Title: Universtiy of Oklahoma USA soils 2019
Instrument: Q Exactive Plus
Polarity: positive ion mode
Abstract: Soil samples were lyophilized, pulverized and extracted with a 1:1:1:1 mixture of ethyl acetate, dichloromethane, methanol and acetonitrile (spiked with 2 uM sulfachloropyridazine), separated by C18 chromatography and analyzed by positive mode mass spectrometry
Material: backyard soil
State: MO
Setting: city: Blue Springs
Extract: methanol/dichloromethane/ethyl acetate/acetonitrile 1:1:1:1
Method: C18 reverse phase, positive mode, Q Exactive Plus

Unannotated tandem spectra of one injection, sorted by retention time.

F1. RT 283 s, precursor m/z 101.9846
<peaks>
[56.9655,100]
[70.0131,13]
[79.0183,48]
[88.0235,24]
[97.0287,1]
</peaks>

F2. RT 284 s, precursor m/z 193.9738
<peaks>
[58.0658,23]
[107.0494,18]
[135.0440,100]
[170.9576,1]
[176.0705,2]
</peaks>

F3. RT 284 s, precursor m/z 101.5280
<peaks>
[56.9654,100]
[59.0610,2]
[61.0078,1]
[70.0131,15]
[79.0183,49]
[88.0235,16]
[97.9916,1]
</peaks>

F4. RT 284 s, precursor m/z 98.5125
<peaks>
[56.9655,100]
</peaks>

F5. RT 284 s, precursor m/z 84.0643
<peaks>
[56.0502,100]
</peaks>

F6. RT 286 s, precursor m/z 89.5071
<peaks>
[60.0670,4]
[61.0292,27]
[72.0450,10]
[72.0813,100]
</peaks>

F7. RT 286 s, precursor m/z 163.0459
<peaks>
[76.9284,1]
[80.9455,8]
[84.9600,5]
[98.9558,1]
[105.0339,8]
[116.9664,12]
[122.0192,7]
[138.0343,7]
[139.9820,24]
[140.0297,100]
[145.0354,1]
[163.0457,57]
</peaks>

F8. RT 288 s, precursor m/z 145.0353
<peaks>
[60.9871,5]
[62.9297,2]
[78.9976,6]
[84.9601,2]
[97.0079,10]
[99.0036,1]
[104.0086,4]
[120.0238,2]
[121.9663,5]
[122.0193,100]
[140.0298,2]
[145.0351,12]
</peaks>

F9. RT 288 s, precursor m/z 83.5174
<peaks>
[56.0502,96]
[56.7422,19]
[61.0779,17]
[66.1818,17]
[70.5935,100]
[75.6092,17]
[78.2561,21]
</peaks>

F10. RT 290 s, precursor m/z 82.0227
<peaks>
[54.6442,2]
[56.7799,3]
[56.9655,100]
[67.5105,12]
[71.2719,8]
[75.2289,2]
[79.0184,11]
</peaks>

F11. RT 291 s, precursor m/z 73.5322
<peaks>
[56.0501,100]
[57.0343,21]
[70.4304,53]
</peaks>

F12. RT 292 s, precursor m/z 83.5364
<peaks>
[56.0502,100]
[61.0304,18]
</peaks>

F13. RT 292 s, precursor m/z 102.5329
<peaks>
[56.9655,100]
[70.0131,12]
[79.0183,44]
[88.0235,19]
</peaks>

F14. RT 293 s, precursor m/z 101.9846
<peaks>
[56.9655,100]
[70.0132,11]
[79.0184,42]
[88.0236,23]
</peaks>

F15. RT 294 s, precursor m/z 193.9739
<peaks>
[58.0658,25]
[107.0493,18]
[135.0440,100]
[152.9464,2]
[170.9576,2]
[176.0712,2]
</peaks>

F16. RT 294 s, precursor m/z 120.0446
<peaks>
[52.9469,6]
[74.0605,6]
[96.9948,7]
[97.0079,7]
[102.0915,100]
[120.0443,11]
</peaks>

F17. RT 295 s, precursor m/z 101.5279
<peaks>
[56.9655,100]
[59.0610,2]
[61.0078,1]
[70.0131,16]
[79.0183,51]
[88.0235,17]
[97.9915,1]
</peaks>

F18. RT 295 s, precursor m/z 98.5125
<peaks>
[56.9655,100]
[70.0658,2]
</peaks>

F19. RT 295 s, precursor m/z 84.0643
<peaks>
[52.9712,5]
[56.0502,100]
[67.0550,5]
</peaks>

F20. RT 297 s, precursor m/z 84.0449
<peaks>
[56.0502,22]
[84.0449,100]
</peaks>

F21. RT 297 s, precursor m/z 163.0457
<peaks>
[76.9284,1]
[80.9457,7]
[84.9601,4]
[98.9558,1]
[105.0337,7]
[116.9662,12]
[122.0191,7]
[138.0343,7]
[139.9819,22]
[140.0297,100]
[145.0654,1]
[163.0457,59]
</peaks>

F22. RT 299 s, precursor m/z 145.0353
<peaks>
[60.9872,5]
[62.9297,2]
[78.9976,6]
[80.9932,1]
[84.9601,2]
[97.0080,11]
[99.0037,1]
[104.0089,4]
[120.0239,1]
[121.9663,5]
[122.0193,100]
[140.0299,2]
[145.0351,12]
</peaks>

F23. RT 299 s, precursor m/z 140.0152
<peaks>
[56.9655,32]
[73.9990,2]
[74.0970,100]
[114.0887,9]
[116.9722,10]
</peaks>

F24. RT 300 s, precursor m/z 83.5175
<peaks>
[55.0550,31]
[56.0503,100]
</peaks>

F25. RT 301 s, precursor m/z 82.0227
<peaks>
[54.0771,2]
[56.9655,100]
[76.9786,3]
</peaks>

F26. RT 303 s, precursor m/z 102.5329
<peaks>
[56.9655,100]
[70.0132,10]
[72.0747,2]
[79.0184,39]
[88.0236,22]
[91.0282,2]
</peaks>

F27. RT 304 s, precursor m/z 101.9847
<peaks>
[56.9655,100]
[70.0131,13]
[79.0184,50]
[88.0236,26]
</peaks>

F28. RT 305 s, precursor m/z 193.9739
<peaks>
[56.9655,1]
[58.0658,26]
[59.0737,1]
[107.0494,18]
[135.0441,100]
[152.9468,1]
[170.9580,2]
[176.0707,2]
</peaks>

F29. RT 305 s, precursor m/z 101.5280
<peaks>
[56.9655,100]
[59.0610,2]
[61.0078,1]
[70.0131,16]
[79.0183,49]
[88.0235,17]
[97.9916,1]
</peaks>

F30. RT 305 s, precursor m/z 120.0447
<peaks>
[70.8931,8]
[70.8967,12]
[92.0499,6]
[102.0918,100]
[120.0449,10]
</peaks>

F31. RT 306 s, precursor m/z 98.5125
<peaks>
[56.9655,100]
[57.0455,1]
[70.0658,1]
</peaks>

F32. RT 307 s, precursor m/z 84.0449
<peaks>
[56.0502,21]
[84.0449,100]
</peaks>

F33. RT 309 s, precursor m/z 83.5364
<peaks>
[56.0501,100]
[58.0159,22]
</peaks>

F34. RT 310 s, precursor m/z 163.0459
<peaks>
[56.9655,1]
[57.0707,1]
[80.9455,7]
[84.9603,6]
[98.9558,1]
[105.0341,7]
[116.9662,13]
[122.0193,7]
[138.0345,9]
[139.9821,21]
[140.0298,100]
[145.0355,1]
[163.0458,61]
</peaks>

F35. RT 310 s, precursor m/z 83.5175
<peaks>
[54.1220,51]
[56.0503,100]
[57.5419,45]
[61.4769,50]
[61.7429,42]
[62.2690,42]
[64.8825,50]
</peaks>

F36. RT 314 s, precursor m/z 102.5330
<peaks>
[56.9655,100]
[70.0131,11]
[72.0743,1]
[79.0184,43]
[88.0236,15]
</peaks>

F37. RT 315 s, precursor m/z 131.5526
<peaks>
[60.9871,3]
[69.0705,1]
[78.9975,5]
[80.9931,4]
[86.0969,34]
[97.0079,13]
[99.0036,52]
[104.0090,4]
[120.0236,3]
[122.0193,100]
</peaks>

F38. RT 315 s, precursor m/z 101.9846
<peaks>
[56.9655,100]
[70.0131,14]
[79.0184,46]
[88.0235,25]
</peaks>

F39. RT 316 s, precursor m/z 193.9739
<peaks>
[56.9656,3]
[58.0658,27]
[59.0736,1]
[107.0494,17]
[135.0440,100]
[152.9467,2]
[170.9575,1]
</peaks>

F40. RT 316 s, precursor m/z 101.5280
<peaks>
[56.9655,100]
[59.0610,2]
[61.0078,1]
[70.0131,14]
[79.0184,45]
[88.0236,15]
[97.9917,1]
</peaks>

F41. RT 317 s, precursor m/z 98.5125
<peaks>
[56.9655,100]
</peaks>

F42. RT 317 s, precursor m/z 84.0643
<peaks>
[54.9562,4]
[55.0550,4]
[56.0502,100]
[80.1031,4]
</peaks>

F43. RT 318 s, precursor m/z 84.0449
<peaks>
[56.0502,20]
[84.0449,100]
</peaks>

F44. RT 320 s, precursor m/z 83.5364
<peaks>
[56.0501,30]
[56.7701,18]
[59.5827,18]
[70.4382,29]
[70.4418,100]
</peaks>

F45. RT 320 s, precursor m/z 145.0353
<peaks>
[60.9872,4]
[62.9297,2]
[78.9976,7]
[80.9934,1]
[84.9602,2]
[97.0079,12]
[99.0036,1]
[104.0088,3]
[120.0238,2]
[121.9663,5]
[122.0194,100]
[140.0295,2]
[145.0352,17]
</peaks>

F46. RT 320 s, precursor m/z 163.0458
<peaks>
[76.9288,2]
[80.9456,8]
[84.9602,5]
[97.0078,1]
[98.9561,1]
[105.0335,8]
[116.9662,9]
[122.0193,8]
[138.0340,8]
[139.9821,21]
[140.0298,100]
[163.0457,70]
</peaks>

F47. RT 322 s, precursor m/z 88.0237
<peaks>
[60.0452,12]
[70.0657,100]
[71.0134,32]
</peaks>

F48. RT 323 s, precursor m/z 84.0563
<peaks>
[56.0502,72]
[73.0429,4]
[84.0560,100]
</peaks>

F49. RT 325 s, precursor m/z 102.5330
<peaks>
[56.9655,100]
[70.0131,13]
[72.0733,2]
[79.0184,43]
[88.0235,17]
</peaks>

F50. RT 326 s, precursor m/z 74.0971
<peaks>
[56.0502,16]
[57.0342,9]
[57.0706,2]
[70.6856,5]
[74.0969,100]
</peaks>

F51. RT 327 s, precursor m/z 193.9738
<peaks>
[56.9655,3]
[58.0658,23]
[59.0737,1]
[107.0493,20]
[135.0440,100]
[152.9466,3]
[170.9574,4]
</peaks>

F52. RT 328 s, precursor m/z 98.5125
<peaks>
[56.9655,100]
</peaks>

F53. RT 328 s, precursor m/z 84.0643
<peaks>
[56.0502,100]
[72.0682,4]
</peaks>

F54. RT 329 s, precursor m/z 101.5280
<peaks>
[56.9655,100]
[59.0610,3]
[61.0077,1]
[70.0131,14]
[79.0183,45]
[88.0235,17]
[97.9917,1]
</peaks>

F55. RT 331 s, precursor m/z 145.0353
<peaks>
[60.9872,3]
[62.9297,3]
[78.9975,6]
[84.9601,2]
[97.0079,12]
[99.0037,2]
[104.0088,3]
[120.0235,2]
[121.9662,7]
[122.0193,100]
[140.0301,2]
[145.0351,18]
</peaks>

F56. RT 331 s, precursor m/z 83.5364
<peaks>
[56.0503,100]
[61.5103,19]
[70.7528,25]
[70.7563,87]
[81.5299,26]
</peaks>

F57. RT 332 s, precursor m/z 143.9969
<peaks>
[56.9050,2]
[56.9654,2]
[70.0657,6]
[84.9601,100]
[85.0401,3]
[98.0603,12]
[98.0969,4]
[102.9707,16]
[109.9307,2]
[120.9807,4]
[125.9869,4]
[143.9967,3]
</peaks>

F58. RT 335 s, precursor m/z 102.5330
<peaks>
[56.9655,100]
[70.0132,10]
[72.0721,1]
[79.0184,40]
[88.0236,17]
</peaks>

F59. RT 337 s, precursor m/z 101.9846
<peaks>
[56.9655,100]
[70.0132,9]
[79.0183,46]
[88.0235,22]
</peaks>

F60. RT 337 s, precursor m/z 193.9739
<peaks>
[56.9655,2]
[58.0658,30]
[107.0494,19]
[135.0440,100]
[152.9469,1]
[170.9574,1]
[176.0709,2]
</peaks>

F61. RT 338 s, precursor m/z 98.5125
<peaks>
[56.0503,1]
[56.9655,100]
[57.0455,3]
[70.0659,1]
</peaks>

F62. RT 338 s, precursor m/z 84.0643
<peaks>
[56.0502,100]
</peaks>

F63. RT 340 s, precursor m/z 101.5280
<peaks>
[56.9655,100]
[59.0611,3]
[61.0078,1]
[70.0131,14]
[79.0184,48]
[88.0236,17]
[97.9917,2]
</peaks>
